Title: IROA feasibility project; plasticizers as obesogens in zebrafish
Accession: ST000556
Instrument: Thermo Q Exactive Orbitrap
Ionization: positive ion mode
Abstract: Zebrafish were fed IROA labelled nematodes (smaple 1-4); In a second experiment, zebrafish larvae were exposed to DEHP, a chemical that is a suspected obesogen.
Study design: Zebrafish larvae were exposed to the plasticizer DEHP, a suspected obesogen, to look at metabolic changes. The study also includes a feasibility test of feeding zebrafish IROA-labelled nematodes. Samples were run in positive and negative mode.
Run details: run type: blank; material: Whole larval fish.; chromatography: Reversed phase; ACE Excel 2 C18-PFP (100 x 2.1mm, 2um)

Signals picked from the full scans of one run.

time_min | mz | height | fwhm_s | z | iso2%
0.06 | 144.982 | 7.7e6 | 1 | - | -
0.06 | 146.980 | 3.4e6 | 1 | - | -
0.06 | 103.955 | 5.1e5 | 1 | - | -
0.06 | 434.230 | 1.3e7 | 1 | 1 | 5
0.06 | 74.096 | 2.7e6 | 1 | - | -
0.06 | 200.996 | 1.2e6 | 1 | - | -
0.06 | 247.166 | 7.2e5 | 1 | - | -
0.06 | 85.076 | 7.0e5 | 1 | - | -
0.06 | 88.076 | 6.4e5 | 1 | - | -
0.06 | 155.974 | 4.0e5 | 1 | - | -
0.06 | 101.071 | 1.8e6 | 1 | - | -
0.06 | 124.087 | 1.0e6 | 1 | - | -
0.06 | 242.283 | 4.7e5 | 1 | - | -
0.06 | 166.097 | 3.8e5 | 1 | - | -
0.07 | 110.020 | 2.4e8 | 1 | - | -
0.07 | 89.507 | 6.1e7 | 1 | - | -
0.07 | 110.521 | 2.2e7 | 1 | 1 | 6
0.07 | 109.023 | 1.5e7 | 1 | - | -
0.07 | 88.509 | 3.9e6 | 1 | - | -
0.07 | 90.009 | 3.2e6 | 1 | - | -
0.07 | 111.519 | 1.5e6 | 1 | - | -
0.07 | 91.505 | 1.5e6 | 1 | - | -
0.07 | 172.956 | 1.5e6 | 1 | - | -
0.07 | 100.011 | 8.3e5 | 1 | - | -
0.07 | 163.990 | 7.8e5 | 1 | - | -
0.07 | 104.107 | 7.7e5 | 1 | - | -
0.07 | 117.028 | 6.9e5 | 1 | - | -
0.07 | 117.139 | 5.1e5 | 1 | - | -
0.07 | 174.953 | 4.8e5 | 1 | - | -
0.07 | 78.999 | 4.5e5 | 1 | - | -
0.07 | 154.486 | 3.8e5 | 1 | - | -
0.07 | 205.017 | 3.6e5 | 1 | - | -
0.07 | 98.512 | 1.9e8 | 1 | - | -
0.07 | 182.984 | 5.8e7 | 1 | 1 | 8
0.07 | 111.020 | 3.7e7 | 1 | - | -
0.07 | 141.958 | 3.3e7 | 1 | 1 | 3
0.07 | 98.014 | 2.2e7 | 1 | - | -
0.07 | 109.522 | 2.1e7 | 1 | - | -
0.07 | 112.018 | 1.5e7 | 1 | - | -
0.07 | 90.526 | 1.4e7 | 3 | - | -
0.07 | 99.512 | 1.4e7 | 1 | - | -
0.07 | 113.963 | 1.4e7 | 1 | 1 | 2
0.07 | 97.515 | 1.3e7 | 1 | - | -
0.07 | 99.013 | 1.3e7 | 1 | 1 | 2
0.07 | 102.034 | 1.2e7 | 1 | - | -
0.07 | 154.990 | 7.5e6 | 1 | 1 | 2
0.07 | 77.999 | 6.9e6 | 1 | - | -
0.07 | 89.008 | 6.8e6 | 1 | - | -
0.07 | 181.988 | 5.8e6 | 1 | - | -
0.07 | 100.510 | 5.2e6 | 1 | - | -
0.07 | 81.521 | 4.4e6 | 1 | - | -
0.07 | 140.961 | 4.1e6 | 1 | - | -
0.07 | 90.507 | 4.0e6 | 1 | - | -
0.07 | 159.969 | 3.6e6 | 1 | - | -
0.07 | 180.990 | 3.4e6 | 1 | - | -
0.07 | 167.012 | 3.2e6 | 1 | 1 | -
0.07 | 287.887 | 2.6e6 | 1 | 1 | 7
0.07 | 328.914 | 2.0e6 | 1 | - | -
0.07 | 139.963 | 2.0e6 | 1 | - | -
0.07 | 113.017 | 2.0e6 | 1 | - | -
0.07 | 186.980 | 1.8e6 | 1 | 1 | 12
0.07 | 138.995 | 1.7e6 | 1 | - | -
0.07 | 112.967 | 1.6e6 | 1 | - | -
0.07 | 148.474 | 1.6e6 | 1 | - | -
0.07 | 87.004 | 1.5e6 | 1 | - | -
0.07 | 224.011 | 9.0e5 | 1 | - | -
0.07 | 77.500 | 8.9e5 | 1 | - | -
0.07 | 286.891 | 8.4e5 | 1 | - | -
0.07 | 131.533 | 7.1e5 | 1 | - | -
0.07 | 139.988 | 6.8e5 | 1 | - | -
0.07 | 131.974 | 6.3e5 | 1 | - | -
0.07 | 101.508 | 6.2e5 | 1 | - | -
0.07 | 136.966 | 5.4e5 | 1 | - | -
0.07 | 105.520 | 5.4e5 | 1 | - | -
0.07 | 300.920 | 5.3e5 | 1 | - | -
0.07 | 157.479 | 5.1e5 | 1 | - | -
0.07 | 153.993 | 4.9e5 | 1 | - | -
0.07 | 107.517 | 4.8e5 | 1 | - | -
0.07 | 168.988 | 4.8e5 | 1 | - | -
0.07 | 259.893 | 4.7e5 | 1 | - | -
0.07 | 271.916 | 4.6e5 | 1 | - | -
0.07 | 152.995 | 4.6e5 | 1 | - | -
0.07 | 77.001 | 4.6e5 | 1 | - | -
0.07 | 147.976 | 4.5e5 | 1 | - | -
0.07 | 145.954 | 4.2e5 | 1 | - | -
0.07 | 185.982 | 4.1e5 | 1 | - | -
0.07 | 137.987 | 4.1e5 | 1 | - | -
0.07 | 100.932 | 3.9e5 | 1 | - | -
0.07 | 285.893 | 3.8e5 | 1 | - | -
0.07 | 158.972 | 3.7e5 | 2 | - | -
0.07 | 162.998 | 7.1e5 | 14 | - | -
0.07 | 108.518 | 6.7e5 | 1 | - | -
0.07 | 130.522 | 3.5e5 | 1 | - | -
0.08 | 158.961 | 2.6e6 | 11 | - | -
0.08 | 171.992 | 2.0e6 | 3 | 1 | 3
0.08 | 130.966 | 2.0e6 | 2 | - | -
0.08 | 199.987 | 6.2e5 | 4 | - | -
0.08 | 90.055 | 5.3e5 | 32 | - | -
0.09 | 118.086 | 1.0e6 | 34 | 1 | -
0.09 | 148.977 | 6.6e5 | 22 | - | -
0.19 | 176.972 | 4.1e5 | 29 | - | -
0.19 | 74.060 | 3.6e5 | 24 | - | -
0.53 | 159.969 | 1.2e6 | 29 | - | -
0.56 | 139.982 | 7.1e5 | 28 | - | -
0.56 | 176.013 | 4.7e5 | 4 | 1 | -
0.57 | 148.019 | 1.2e6 | 4 | 1 | -
0.57 | 120.024 | 3.0e6 | 4 | 1 | -
0.57 | 143.039 | 9.6e5 | 4 | 1 | -
0.58 | 158.002 | 3.1e6 | 4 | 1 | -
0.58 | 130.008 | 2.7e6 | 5 | 1 | 1
0.58 | 102.013 | 6.1e5 | 4 | 1 | -
0.58 | 106.992 | 3.5e5 | 4 | - | -
0.60 | 99.531 | 9.6e6 | 3 | 1 | 2
0.60 | 88.023 | 3.9e6 | 4 | - | -
0.60 | 128.019 | 2.4e6 | 3 | - | -
0.60 | 167.963 | 1.3e6 | 3 | - | -
0.60 | 122.019 | 8.6e5 | 3 | - | -
0.60 | 169.960 | 6.6e5 | 3 | 1 | 70
0.60 | 143.996 | 3.4e6 | 3 | 1 | 1
0.60 | 190.979 | 2.2e6 | 3 | 1 | 57
0.60 | 145.035 | 4.8e5 | 3 | - | -
0.61 | 90.526 | 2.4e7 | 3 | 1 | 2
0.61 | 125.986 | 9.2e6 | 3 | 1 | 2
0.61 | 79.018 | 5.7e6 | 3 | 1 | 3
0.61 | 149.952 | 3.9e6 | 3 | 1 | 57
0.61 | 70.013 | 2.0e6 | 3 | - | -
0.61 | 81.521 | 1.7e6 | 3 | - | -
0.61 | 82.537 | 1.7e6 | 3 | - | -
0.61 | 91.027 | 1.6e6 | 3 | - | -
0.61 | 102.034 | 1.5e6 | 3 | - | -
0.61 | 153.948 | 1.5e6 | 3 | 1 | 4
0.61 | 110.009 | 1.4e6 | 3 | - | -
0.61 | 151.035 | 1.4e6 | 3 | - | -
0.61 | 194.975 | 8.3e5 | 3 | 1 | 4
0.61 | 102.970 | 6.0e5 | 3 | - | -
0.61 | 130.016 | 3.8e5 | 3 | - | -
0.61 | 84.960 | 1.6e6 | 3 | - | -
0.61 | 167.012 | 1.3e6 | 3 | - | -
0.61 | 100.033 | 6.1e5 | 4 | - | -
0.62 | 140.068 | 1.4e6 | 2 | 1 | -
0.62 | 152.946 | 1.3e6 | 2 | - | -
0.62 | 170.957 | 4.2e5 | 1 | - | -
0.63 | 288.921 | 1.9e6 | 2 | 1 | 1
0.63 | 220.935 | 1.8e6 | 2 | 1 | -
0.63 | 83.060 | 9.8e5 | 5 | - | -
0.63 | 196.961 | 3.7e5 | 2 | - | -
0.63 | 356.908 | 7.7e5 | 2 | 1 | -
0.63 | 424.895 | 6.4e5 | 2 | 1 | -
0.63 | 156.948 | 3.9e5 | 2 | - | -
0.65 | 906.824 | 1.2e6 | 1 | 1 | 4
0.65 | 668.867 | 1.1e6 | 1 | 1 | -
0.65 | 600.879 | 8.4e5 | 1 | 1 | -
0.65 | 974.814 | 6.8e5 | 1 | 1 | -
0.65 | 804.841 | 6.6e5 | 1 | - | -
0.65 | 872.830 | 4.6e5 | 1 | 1 | -
0.65 | 226.951 | 1.1e8 | 2 | 1 | 1
0.65 | 158.964 | 4.6e7 | 2 | - | -
0.65 | 362.925 | 1.8e7 | 2 | 1 | 2
0.65 | 430.914 | 1.4e7 | 2 | 1 | 3
0.65 | 294.938 | 1.3e7 | 2 | 1 | 2
0.65 | 498.901 | 6.4e6 | 2 | 1 | 4
0.65 | 566.886 | 5.1e6 | 1 | 1 | 3
0.65 | 702.860 | 4.6e6 | 1 | 1 | -
0.65 | 634.872 | 4.0e6 | 1 | 1 | 3
0.65 | 770.850 | 3.0e6 | 1 | 1 | 6
0.65 | 838.832 | 2.3e6 | 2 | 1 | 4
0.65 | 736.858 | 9.7e5 | 1 | 1 | -
0.65 | 83.021 | 7.4e5 | 5 | - | -
0.65 | 160.968 | 3.6e5 | 2 | - | -
0.65 | 90.976 | 6.3e7 | 3 | 1 | -
0.65 | 82.026 | 3.1e6 | 4 | - | -
0.65 | 697.851 | 4.6e5 | 1 | 1 | -
0.65 | 629.862 | 4.5e5 | 1 | - | -
0.66 | 488.871 | 2.1e6 | 1 | - | -
0.66 | 556.857 | 1.7e6 | 1 | - | -
0.66 | 624.848 | 1.5e6 | 1 | - | -
0.66 | 692.833 | 1.3e6 | 1 | - | -
0.66 | 760.820 | 9.7e5 | 1 | - | -
0.66 | 490.866 | 7.1e5 | 1 | - | -
0.66 | 750.789 | 5.5e5 | 1 | - | -
0.66 | 626.845 | 4.8e5 | 1 | - | -
0.66 | 558.856 | 4.8e5 | 1 | - | -
0.66 | 694.827 | 4.0e5 | 1 | - | -
0.66 | 352.897 | 6.4e6 | 1 | 1 | 32
0.66 | 420.882 | 4.4e6 | 1 | - | -
0.66 | 284.908 | 4.1e6 | 1 | 1 | 31
0.66 | 478.843 | 1.6e6 | 1 | - | -
0.66 | 422.879 | 1.3e6 | 1 | - | -
0.66 | 546.830 | 1.2e6 | 1 | 1 | 63
0.66 | 480.841 | 1.0e6 | 1 | - | -
0.66 | 614.815 | 1.0e6 | 1 | - | -
0.66 | 616.815 | 7.5e5 | 1 | - | -
0.66 | 682.807 | 7.4e5 | 1 | - | -
0.66 | 674.773 | 6.7e5 | 1 | - | -
0.66 | 672.774 | 6.4e5 | 1 | - | -
0.66 | 684.800 | 6.0e5 | 1 | - | -
0.66 | 105.042 | 3.4e5 | 4 | - | -
0.66 | 216.922 | 4.3e7 | 2 | 1 | 32
0.66 | 410.856 | 2.7e6 | 1 | 1 | 63
0.66 | 538.800 | 9.8e5 | 1 | - | -
